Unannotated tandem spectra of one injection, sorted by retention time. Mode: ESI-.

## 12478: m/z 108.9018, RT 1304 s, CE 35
1. 51.7905;84
2. 52.5838;76
3. 63.4525;75
4. 65.1720;82
5. 66.5099;84
6. 76.8625;82
7. 79.6664;90
8. 84.9719;100
9. 94.3173;77

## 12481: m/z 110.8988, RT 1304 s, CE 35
1. 50.0069;95
2. 50.9667;96
3. 53.4119;100
4. 63.7312;90
5. 63.9151;99
6. 80.5208;93

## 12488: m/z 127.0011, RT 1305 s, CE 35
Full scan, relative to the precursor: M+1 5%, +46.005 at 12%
1. 59.0135;100
2. 60.2473;14
3. 61.9347;15
4. 63.7839;14
5. 69.4337;15
6. 95.3118;12
7. 95.7587;15
8. 96.4425;16
9. 119.8665;18

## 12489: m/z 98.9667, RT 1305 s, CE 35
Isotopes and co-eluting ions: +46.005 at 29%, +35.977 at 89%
1. 56.0375;46
2. 60.9927;100
3. 75.0898;39
4. 84.9501;47

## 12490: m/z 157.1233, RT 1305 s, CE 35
1. 59.0135;100

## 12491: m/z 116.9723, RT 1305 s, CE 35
1. 59.0134;100
2. 75.0084;45
3. 99.9254;79
4. 114.0691;43

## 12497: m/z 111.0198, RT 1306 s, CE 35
1. 57.0091;52
2. 64.9682;55
3. 65.9539;51
4. 69.0126;46
5. 111.0195;100

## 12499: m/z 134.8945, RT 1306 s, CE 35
1. 57.9833;28
2. 59.0134;58
3. 89.9534;32
4. 107.0499;68
5. 133.0688;30
6. 134.8940;100

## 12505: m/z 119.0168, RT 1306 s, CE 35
1. 59.0136;100

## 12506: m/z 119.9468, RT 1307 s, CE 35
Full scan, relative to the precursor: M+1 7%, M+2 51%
1. 59.0135;100
2. 60.0168;7

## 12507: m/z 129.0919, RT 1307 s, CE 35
1. 50.6543;95
2. 63.6305;99
3. 75.8849;88
4. 77.5572;100
5. 94.4482;99
6. 116.9013;98

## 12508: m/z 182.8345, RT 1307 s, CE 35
1. 60.0067;46
2. 108.9014;100
3. 149.9984;56
4. 150.0047;76

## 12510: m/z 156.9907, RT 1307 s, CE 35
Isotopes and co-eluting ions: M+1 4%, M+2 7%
1. 59.0135;100

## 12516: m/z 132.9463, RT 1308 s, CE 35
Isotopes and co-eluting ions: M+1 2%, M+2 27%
1. 51.2182;24
2. 57.5388;27
3. 57.7528;22
4. 57.9866;24
5. 58.6042;25
6. 59.0133;100
7. 59.9644;27
8. 63.4343;30
9. 66.5810;32
10. 85.8351;26

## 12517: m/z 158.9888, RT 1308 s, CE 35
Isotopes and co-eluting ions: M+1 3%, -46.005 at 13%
1. 59.0135;100
2. 61.0176;6

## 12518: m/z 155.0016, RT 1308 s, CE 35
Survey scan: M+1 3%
1. 59.0135;100

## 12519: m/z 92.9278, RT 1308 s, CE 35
1. 56.9797;45
2. 58.0711;46
3. 59.0134;83
4. 64.0063;45
5. 65.0140;100
6. 81.9070;47

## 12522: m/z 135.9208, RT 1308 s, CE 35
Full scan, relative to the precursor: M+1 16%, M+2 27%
1. 61.9880;100
2. 81.9908;15
3. 106.0151;15
4. 113.9710;15

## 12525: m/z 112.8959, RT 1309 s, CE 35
1. 54.1947;45
2. 55.1701;52
3. 55.2076;41
4. 63.8630;47
5. 67.0338;49
6. 68.9953;100
7. 91.6034;46
8. 108.1756;47

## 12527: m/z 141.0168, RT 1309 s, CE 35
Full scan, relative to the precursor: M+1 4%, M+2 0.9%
1. 59.0135;100

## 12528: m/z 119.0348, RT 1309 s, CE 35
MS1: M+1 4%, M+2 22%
1. 59.0135;100

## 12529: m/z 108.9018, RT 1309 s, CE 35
1. 50.7739;78
2. 60.3004;100
3. 64.7588;90
4. 72.6714;73
5. 84.0108;91
6. 91.8196;75
7. 94.2413;89

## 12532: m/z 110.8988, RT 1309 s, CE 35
1. 64.2973;88
2. 66.6329;84
3. 71.2648;100
4. 72.2677;85
5. 73.8454;84
6. 80.6213;79
7. 84.3846;89
8. 93.0130;76
9. 103.0495;88
10. 106.0390;84

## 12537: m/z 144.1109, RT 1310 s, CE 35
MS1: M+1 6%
1. 60.0168;67
2. 89.0273;52
3. 92.8802;40
4. 111.0863;47
5. 126.8884;52
6. 141.9504;50
7. 144.1105;100

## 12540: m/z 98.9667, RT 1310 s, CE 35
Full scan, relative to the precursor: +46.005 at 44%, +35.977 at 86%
1. 51.2775;32
2. 56.3289;29
3. 58.0521;33
4. 60.9927;100
5. 69.2916;32
6. 69.3715;30

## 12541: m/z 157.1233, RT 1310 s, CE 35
1. 59.0135;100

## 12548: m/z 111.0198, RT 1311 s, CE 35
1. 50.1294;95
2. 64.1391;95
3. 78.0767;82
4. 84.4024;83
5. 108.1249;100
6. 111.0197;91

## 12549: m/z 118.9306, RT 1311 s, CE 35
1. 59.0135;100

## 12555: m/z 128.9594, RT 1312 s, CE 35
1. 55.6960;78
2. 76.3393;72
3. 78.9764;81
4. 86.1193;88
5. 90.5534;100
6. 97.4862;76

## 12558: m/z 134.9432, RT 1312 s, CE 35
1. 59.0135;93
2. 99.9255;98
3. 107.0496;100

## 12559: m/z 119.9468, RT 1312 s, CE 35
1. 59.0135;100
2. 60.0169;6

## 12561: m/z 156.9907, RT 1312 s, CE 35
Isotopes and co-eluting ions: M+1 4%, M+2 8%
1. 59.0135;100

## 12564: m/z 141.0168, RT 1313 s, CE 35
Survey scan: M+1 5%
1. 59.0135;100

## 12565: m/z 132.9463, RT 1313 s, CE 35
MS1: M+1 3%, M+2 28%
1. 53.8671;17
2. 57.4769;26
3. 59.0135;100
4. 62.7278;19
5. 72.3338;20
6. 72.5733;20
7. 75.7883;21
8. 88.4099;19
9. 93.4144;18
10. 93.4309;21
11. 104.3225;18
12. 105.6106;20

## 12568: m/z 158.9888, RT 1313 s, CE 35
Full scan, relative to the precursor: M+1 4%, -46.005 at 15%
1. 59.0135;100
2. 61.0176;5

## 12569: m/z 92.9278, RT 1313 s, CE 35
1. 58.9482;48
2. 59.0135;100
3. 65.0142;52
4. 70.0872;51

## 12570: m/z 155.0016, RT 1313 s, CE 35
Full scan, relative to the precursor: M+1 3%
1. 59.0135;100

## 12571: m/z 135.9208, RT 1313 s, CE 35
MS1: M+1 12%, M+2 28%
1. 57.7235;13
2. 61.9880;100
3. 62.4361;12
4. 76.2349;12
5. 81.4522;12
6. 86.7117;13
7. 102.2680;16
8. 124.9162;12

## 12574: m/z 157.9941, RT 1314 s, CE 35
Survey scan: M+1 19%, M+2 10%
1. 59.0135;100
2. 60.0168;27

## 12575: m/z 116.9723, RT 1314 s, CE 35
1. 59.0134;100
2. 84.9358;31
3. 99.9253;57

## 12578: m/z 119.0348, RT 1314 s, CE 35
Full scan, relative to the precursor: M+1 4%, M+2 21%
1. 59.0135;100

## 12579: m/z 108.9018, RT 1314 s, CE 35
1. 67.0965;93
2. 70.9806;100
3. 79.7959;89
4. 89.3026;100
5. 92.8236;91

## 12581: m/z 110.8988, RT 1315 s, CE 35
1. 53.4257;93
2. 58.1229;100
3. 69.5278;89
4. 72.0691;88
5. 81.1582;91
6. 86.8959;100

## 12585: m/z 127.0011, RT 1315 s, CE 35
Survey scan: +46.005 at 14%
1. 55.4163;12
2. 55.6590;11
3. 57.2561;11
4. 58.3959;11
5. 59.0135;100
6. 61.4183;12
7. 65.1075;13
8. 84.3624;12
9. 85.0685;11
10. 86.5695;15
11. 89.6175;12

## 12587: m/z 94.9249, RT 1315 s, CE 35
1. 52.8227;27
2. 72.0941;27
3. 76.9695;100

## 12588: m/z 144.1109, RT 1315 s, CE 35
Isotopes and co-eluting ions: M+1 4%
1. 59.0135;45
2. 61.9879;62
3. 64.9678;34
4. 144.1106;100

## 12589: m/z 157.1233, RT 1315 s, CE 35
1. 59.0135;100

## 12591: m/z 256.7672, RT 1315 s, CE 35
1. 59.0135;64
2. 103.8852;14
3. 108.9016;100
4. 175.2287;14
5. 212.2367;14

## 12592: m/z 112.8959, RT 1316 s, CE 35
1. 56.2408;53
2. 58.0688;53
3. 62.5078;51
4. 68.9953;100
5. 71.7894;52
6. 77.7945;57
7. 78.3450;51
8. 87.4164;59
9. 98.0195;57

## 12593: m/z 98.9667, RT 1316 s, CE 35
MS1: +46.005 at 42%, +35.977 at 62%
1. 60.9926;100
2. 67.9476;28
3. 88.9827;28
4. 91.0925;27

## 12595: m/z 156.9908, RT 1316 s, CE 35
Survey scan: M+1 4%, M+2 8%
1. 59.0135;100

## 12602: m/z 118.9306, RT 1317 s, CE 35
1. 59.0135;100

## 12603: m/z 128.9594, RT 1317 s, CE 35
1. 53.2184;100
2. 53.4226;91
3. 58.6762;92
4. 60.6625;91
5. 69.7055;91
6. 71.4687;86
7. 75.4617;100
8. 88.0040;91

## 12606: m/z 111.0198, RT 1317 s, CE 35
1. 51.3436;96
2. 58.6487;87
3. 73.5947;100
4. 97.6767;87

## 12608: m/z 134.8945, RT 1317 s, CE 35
1. 54.0198;45
2. 80.0593;41
3. 99.9253;94
4. 134.8943;100

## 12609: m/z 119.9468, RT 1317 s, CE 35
1. 59.0135;100
2. 60.0169;7

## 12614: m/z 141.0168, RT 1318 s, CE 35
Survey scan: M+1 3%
1. 59.0135;100

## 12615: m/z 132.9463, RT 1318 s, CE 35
1. 59.0133;100
2. 77.9268;25
3. 83.0571;21
4. 127.9550;22

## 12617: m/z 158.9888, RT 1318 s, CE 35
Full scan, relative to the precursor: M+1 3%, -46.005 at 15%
1. 59.0135;100
2. 60.0166;3
3. 61.0176;7

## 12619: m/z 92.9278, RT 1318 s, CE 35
1. 54.9013;58
2. 59.0135;55
3. 65.0140;100
4. 78.9675;48

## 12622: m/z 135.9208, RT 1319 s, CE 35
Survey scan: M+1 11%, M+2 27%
1. 61.9880;100
2. 85.9820;12
3. 88.9691;13
4. 95.9604;14
5. 99.1379;16

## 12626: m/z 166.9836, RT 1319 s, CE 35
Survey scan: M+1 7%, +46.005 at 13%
1. 51.7052;77
2. 51.8594;78
3. 53.5290;79
4. 53.6982;75
5. 69.8811;83
6. 71.3199;100
7. 72.1118;80
8. 75.2479;82
9. 83.5309;92
10. 88.6178;84
11. 92.8170;80
12. 93.1484;93
13. 121.1162;90
14. 148.5119;82

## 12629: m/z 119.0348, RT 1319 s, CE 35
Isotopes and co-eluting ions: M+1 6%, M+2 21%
1. 59.0135;100

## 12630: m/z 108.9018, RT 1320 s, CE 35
1. 60.6729;100
2. 70.8914;92
3. 73.4699;90
4. 81.3902;90
5. 89.4220;93
6. 102.0431;97
7. 106.4999;92

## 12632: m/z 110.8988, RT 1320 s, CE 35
1. 51.0718;83
2. 61.3057;90
3. 83.7048;86
4. 88.3010;100

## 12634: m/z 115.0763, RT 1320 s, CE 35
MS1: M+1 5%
1. 58.3796;43
2. 64.2482;45
3. 73.0915;45
4. 80.3911;39
5. 89.2182;45
6. 108.2607;52
7. 115.0762;100

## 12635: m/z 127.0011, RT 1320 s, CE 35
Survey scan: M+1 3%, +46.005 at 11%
1. 50.7054;11
2. 51.6416;10
3. 54.6675;10
4. 58.8062;12
5. 59.0135;100
6. 60.0841;12
7. 71.4290;10
8. 81.8992;12
9. 125.2434;10

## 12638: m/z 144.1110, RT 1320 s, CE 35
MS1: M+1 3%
1. 61.9880;73
2. 85.9002;38
3. 101.9206;44
4. 144.1108;100

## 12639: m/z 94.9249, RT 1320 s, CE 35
1. 57.0227;27
2. 70.0742;33
3. 76.9696;100

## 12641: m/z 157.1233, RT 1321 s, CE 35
1. 59.0135;100

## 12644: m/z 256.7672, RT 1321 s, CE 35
1. 59.0135;73
2. 105.9005;15
3. 108.9016;100
4. 123.8929;14
5. 134.0519;13
6. 149.9970;17
7. 150.0033;17
8. 240.1224;16
9. 240.1373;17

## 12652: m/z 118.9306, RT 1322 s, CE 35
1. 59.0135;100

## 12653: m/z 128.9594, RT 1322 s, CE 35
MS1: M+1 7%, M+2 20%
1. 53.3171;78
2. 59.7351;88
3. 59.8875;86
4. 66.2902;100
5. 72.1653;93
6. 82.0023;86
7. 82.2090;82
8. 89.0893;83
9. 92.4575;95

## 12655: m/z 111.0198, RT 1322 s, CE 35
1. 50.9818;80
2. 56.7971;77
3. 57.4041;84
4. 61.2257;78
5. 61.5620;83
6. 65.5806;80
7. 66.3023;83
8. 69.6646;77
9. 73.5086;81
10. 89.2616;93
11. 101.3766;84
12. 111.0196;100

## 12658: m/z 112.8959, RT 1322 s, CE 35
1. 52.1300;60
2. 55.1265;60
3. 68.9952;100
4. 75.7615;68
5. 92.1902;64
6. 93.7413;73
7. 101.4968;57
8. 105.8606;61
9. 108.7263;55

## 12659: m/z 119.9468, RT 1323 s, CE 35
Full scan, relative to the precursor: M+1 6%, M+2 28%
1. 59.0135;100
2. 60.0168;7

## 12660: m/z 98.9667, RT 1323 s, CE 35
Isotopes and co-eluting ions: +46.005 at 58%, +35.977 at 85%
1. 60.9927;100
2. 68.1949;45
3. 75.0366;37
4. 75.4731;39
5. 79.7534;43
6. 86.8056;37
7. 92.3714;41

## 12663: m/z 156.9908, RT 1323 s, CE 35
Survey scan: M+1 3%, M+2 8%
1. 59.0135;100

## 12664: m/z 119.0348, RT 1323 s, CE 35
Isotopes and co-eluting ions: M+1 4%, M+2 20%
1. 59.0135;100

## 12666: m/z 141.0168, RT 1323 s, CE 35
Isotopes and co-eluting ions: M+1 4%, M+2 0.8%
1. 59.0135;100

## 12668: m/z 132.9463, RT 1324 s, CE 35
1. 52.4059;17
2. 52.5289;16
3. 55.4266;18
4. 59.0135;100
5. 63.8793;19
6. 81.2673;22
7. 84.4686;19
8. 113.6850;19
9. 122.1059;17

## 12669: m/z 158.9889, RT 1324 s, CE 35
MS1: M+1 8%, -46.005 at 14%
1. 59.0135;100
2. 60.0168;3
3. 61.0177;3

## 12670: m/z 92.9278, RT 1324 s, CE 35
1. 53.9489;53
2. 59.0133;100
3. 65.0141;83
4. 77.0744;54

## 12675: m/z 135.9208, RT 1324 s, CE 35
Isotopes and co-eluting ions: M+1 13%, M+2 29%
1. 61.9880;100
2. 73.9836;12
3. 81.9504;14
4. 107.0497;18

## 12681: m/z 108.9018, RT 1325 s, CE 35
1. 50.8727;100
2. 59.3381;95
3. 60.4060;78
4. 61.5448;91
5. 68.7567;84
6. 75.3698;99
7. 82.0026;98
8. 88.2683;71
9. 104.4040;87

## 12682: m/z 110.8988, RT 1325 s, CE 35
1. 50.1253;88
2. 57.0630;100
3. 66.2467;93
4. 74.6035;98
5. 85.1380;78
6. 85.6616;89
7. 88.3413;97

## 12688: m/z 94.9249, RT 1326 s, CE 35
1. 51.3773;32
2. 58.1774;28
3. 60.1340;27
4. 61.4298;33
5. 66.2892;28
6. 69.4299;29
7. 70.3661;32
8. 75.7266;29
9. 76.4269;34
10. 76.9695;100

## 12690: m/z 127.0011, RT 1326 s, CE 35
1. 59.0135;100
2. 84.8669;14
3. 108.9253;13
4. 110.0504;14

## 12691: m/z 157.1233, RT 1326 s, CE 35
1. 59.0135;100

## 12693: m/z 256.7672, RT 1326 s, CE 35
1. 59.0134;52
2. 67.9594;13
3. 72.0240;14
4. 108.9015;100
5. 252.1288;14

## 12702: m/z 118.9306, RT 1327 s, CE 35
1. 59.0135;100

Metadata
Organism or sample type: Vibrio cholerae
Mass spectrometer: Thermo Fusion Orbitrap
Sample: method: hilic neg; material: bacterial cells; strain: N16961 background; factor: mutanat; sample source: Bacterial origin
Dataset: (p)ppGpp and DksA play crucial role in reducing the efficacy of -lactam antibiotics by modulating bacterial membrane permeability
